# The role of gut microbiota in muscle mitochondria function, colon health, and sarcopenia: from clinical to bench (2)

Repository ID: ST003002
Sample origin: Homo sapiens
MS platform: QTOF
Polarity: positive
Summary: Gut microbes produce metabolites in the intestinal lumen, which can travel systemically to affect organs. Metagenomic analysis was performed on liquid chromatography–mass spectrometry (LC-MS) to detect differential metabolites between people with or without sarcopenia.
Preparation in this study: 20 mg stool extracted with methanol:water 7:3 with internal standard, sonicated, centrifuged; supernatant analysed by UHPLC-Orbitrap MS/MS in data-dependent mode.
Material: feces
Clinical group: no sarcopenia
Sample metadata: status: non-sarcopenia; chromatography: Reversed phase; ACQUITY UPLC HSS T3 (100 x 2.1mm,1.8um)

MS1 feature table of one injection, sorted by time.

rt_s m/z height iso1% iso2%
67 195.1 1.5e3 - -
67 244.1 1.4e3 - -
67 188.1 1.4e3 - -
67 158.1 1.2e3 - -
67 199.1 1.2e3 - -
67 288.2 1.2e3 - -
67 202.1 1.1e3 - -
67 260.2 1.0e3 - -
67 227.1 9.6e2 - -
67 290.1 9.5e2 - -
67 123.0 9.4e2 - -
67 152.1 9.4e2 - -
67 102.1 8.9e2 - -
67 255.1 8.5e2 - -
67 239.1 8.3e2 - -
67 211.1 8.0e2 - -
67 281.1 7.4e2 - -
67 269.2 7.3e2 - -
67 218.1 7.1e2 - -
67 190.1 6.5e2 - -
67 216.1 6.2e2 - -
67 246.1 6.2e2 - -
67 299.2 5.7e2 - -
67 262.1 5.2e2 - -
67 291.2 5.0e2 - -
67 119.0 5.0e2 - -
67 290.1 4.9e2 - -
67 317.2 4.7e2 - -
67 251.1 4.5e2 - -
67 207.1 4.5e2 - -
67 279.1 4.4e2 - -
67 194.1 4.3e2 - -
67 80.1 4.3e2 - -
67 254.1 4.3e2 - -
67 361.2 4.2e2 - -
67 228.1 4.1e2 - -
67 94.0 3.4e2 - -
67 109.1 3.2e2 - -
67 242.1 3.1e2 - -
67 316.1 3.1e2 - -
